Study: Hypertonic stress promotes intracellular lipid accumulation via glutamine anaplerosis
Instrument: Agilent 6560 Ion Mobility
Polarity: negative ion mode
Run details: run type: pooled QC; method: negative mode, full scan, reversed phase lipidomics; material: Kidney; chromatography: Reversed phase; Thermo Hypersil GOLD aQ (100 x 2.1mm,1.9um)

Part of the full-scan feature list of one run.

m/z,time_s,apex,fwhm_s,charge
311.163,89,9.1e3,11,-
235.170,91,9.9e3,9,-
239.129,93,1.6e4,10,-
194.989,93,9.7e3,36,-
478.302,101,8.6e3,21,-
279.196,109,1.0e4,14,-
174.956,112,1.5e4,42,-
146.966,113,1.4e4,150,-
130.966,118,1.7e4,36,-
180.974,132,1.1e4,40,-
421.188,175,8.2e3,71,-
192.991,176,9.8e3,71,-
279.197,176,9.4e3,38,1
204.991,177,9.8e3,66,-
478.302,178,1.3e4,16,1
268.999,179,8.8e3,15,-
264.991,180,8.1e3,19,-
387.019,181,1.1e4,17,-
242.990,181,1.1e4,53,-
224.997,181,8.3e3,22,-
230.988,182,8.4e3,21,-
262.993,182,8.1e3,16,-
279.002,182,7.8e3,52,-
355.016,183,1.1e4,19,-
281.000,183,8.9e3,13,-
299.003,184,7.7e3,18,-
224.998,188,8.3e3,47,-
263.000,189,8.3e3,19,-
295.003,189,8.2e3,18,-
405.014,193,1.5e4,57,-
337.007,193,9.2e3,18,-
326.999,193,7.8e3,23,-
469.019,194,1.1e4,54,-
522.328,194,1.0e4,20,-
331.004,194,9.4e3,23,-
244.998,194,8.7e3,36,-
483.019,195,1.0e4,15,-
387.014,195,9.9e3,15,-
319.002,196,1.4e4,54,-
280.998,196,9.8e3,16,-
229.144,196,9.0e3,26,-
525.025,196,8.1e3,19,-
515.021,197,1.2e4,18,-
274.997,197,1.2e4,38,-
345.006,197,1.1e4,53,-
349.005,197,9.8e3,55,-
247.000,197,9.3e3,64,-
361.008,197,8.9e3,31,-
255.004,197,7.8e3,20,-
357.002,198,1.4e4,48,-
391.005,198,1.2e4,66,-
371.009,198,1.2e4,56,-
327.003,198,9.2e3,18,-
299.012,199,7.7e3,5,-
415.013,200,1.2e4,55,-
441.009,200,1.1e4,45,-
451.016,200,1.1e4,26,-
317.003,200,9.6e3,63,-
379.008,200,9.5e3,34,-
298.994,200,9.0e3,5,-
423.010,201,1.4e4,56,-
539.022,201,9.0e3,52,-
303.003,201,8.9e3,61,-
401.008,202,1.3e4,55,-
447.017,202,1.1e4,51,-
276.995,202,1.1e4,88,-
397.009,202,1.0e4,40,-
285.000,202,9.5e3,59,-
282.999,202,9.2e3,13,-
353.007,202,9.1e3,35,-
295.000,202,8.6e3,27,-
465.016,203,1.2e4,48,-
385.011,203,9.9e3,54,-
455.014,204,1.4e4,48,-
417.011,204,1.1e4,52,-
421.011,205,1.3e4,46,-
437.016,205,1.3e4,54,-
551.024,205,1.2e4,40,-
383.011,205,1.2e4,59,-
519.021,205,1.2e4,46,-
445.013,205,1.1e4,39,-
413.010,205,1.1e4,55,-
324.999,205,1.1e4,56,-
611.029,205,1.1e4,41,-
501.020,205,1.1e4,47,-
403.011,205,1.0e4,52,-
541.023,205,1.0e4,45,-
375.002,205,1.0e4,28,-
321.007,205,9.8e3,35,-
459.015,205,9.6e3,47,-
272.997,205,9.4e3,8,-
427.013,205,9.4e3,49,-
254.987,205,9.3e3,20,-
433.012,206,1.3e4,50,-
505.015,206,1.3e4,41,-
389.007,206,1.1e4,51,-
269.001,206,1.1e4,64,-
587.024,206,1.1e4,41,-
449.014,206,1.1e4,47,-
335.004,206,1.0e4,56,-
431.012,206,1.0e4,53,-
477.021,206,1.0e4,28,-
407.007,206,9.8e3,44,-
429.015,206,9.8e3,53,-
343.004,206,9.7e3,36,-
409.007,206,9.2e3,47,-
443.012,206,8.7e3,15,-
515.018,207,1.3e4,36,-
369.005,207,1.2e4,36,-
547.023,207,1.2e4,48,-
243.160,207,1.2e4,18,-
633.030,207,1.2e4,39,-
579.026,207,1.1e4,43,-
298.999,207,1.1e4,9,-
479.020,207,1.1e4,33,-
639.033,207,9.4e3,43,-
313.001,207,8.3e3,17,-
487.017,208,1.4e4,42,-
497.020,208,1.2e4,44,-
399.010,208,1.2e4,56,-
453.014,208,1.1e4,46,-
607.030,208,1.0e4,41,-
485.015,208,1.0e4,47,-
297.000,208,1.0e4,29,-
377.006,208,9.9e3,43,-
264.995,208,9.8e3,34,-
395.009,208,9.7e3,49,-
273.014,208,8.7e3,8,-
773.043,208,8.0e3,41,-
241.004,208,7.7e3,14,-
513.019,209,1.1e4,46,-
543.026,209,1.1e4,48,-
619.027,209,1.1e4,38,-
381.006,209,1.1e4,37,-
591.027,209,1.1e4,41,-
545.021,209,1.0e4,38,-
367.007,209,1.0e4,49,-
525.020,209,9.8e3,38,-
411.011,209,9.3e3,46,-
769.044,209,8.6e3,40,-
425.011,209,8.3e3,46,-
329.005,209,8.3e3,55,-
483.015,210,1.2e4,39,-
565.023,210,1.2e4,46,-
471.014,210,1.2e4,40,-
555.020,210,1.1e4,30,-
533.021,210,1.1e4,43,-
561.026,210,1.1e4,45,-
623.030,210,1.1e4,40,-
683.034,210,1.1e4,33,-
641.032,210,1.1e4,41,-
477.016,210,1.1e4,22,-
675.036,210,1.0e4,39,1
439.010,210,1.0e4,42,-
365.010,210,9.3e3,37,-
461.016,210,9.1e3,51,-
757.041,210,8.6e3,43,-
355.011,211,1.3e4,43,-
563.023,211,1.1e4,42,-
419.011,211,1.1e4,46,-
615.027,211,1.0e4,41,-
647.030,211,1.0e4,42,-
301.004,211,1.0e4,64,-
651.031,211,1.0e4,40,1
645.030,211,1.0e4,40,-
393.010,211,9.9e3,49,-
701.036,211,9.7e3,37,-
691.035,211,9.6e3,37,-
353.006,211,9.6e3,29,-
697.037,211,9.6e3,41,1
254.994,211,9.5e3,23,-
553.022,211,9.4e3,39,-
361.008,211,9.2e3,27,-
507.019,211,8.9e3,43,-
753.043,211,8.7e3,39,-
315.003,211,8.3e3,30,-
537.020,212,1.2e4,42,-
595.026,212,1.2e4,38,-
597.026,212,1.2e4,41,-
643.033,212,1.1e4,40,-
499.017,212,1.1e4,42,-
286.998,212,1.1e4,53,-
523.017,212,1.0e4,37,-
637.030,212,1.0e4,38,-
655.034,212,9.7e3,40,-
695.033,212,9.7e3,33,-
575.022,212,9.6e3,14,-
669.032,212,9.4e3,43,-
603.028,212,9.1e3,43,-
685.036,212,8.4e3,31,-
264.991,212,8.1e3,18,-
245.002,212,8.1e3,16,-
835.050,212,8.0e3,37,-
435.012,213,1.3e4,44,-
509.020,213,1.1e4,43,-
629.029,213,1.1e4,29,-
535.020,213,1.1e4,41,-
581.024,213,1.1e4,40,-
503.018,213,1.1e4,40,-
467.015,213,1.1e4,42,-
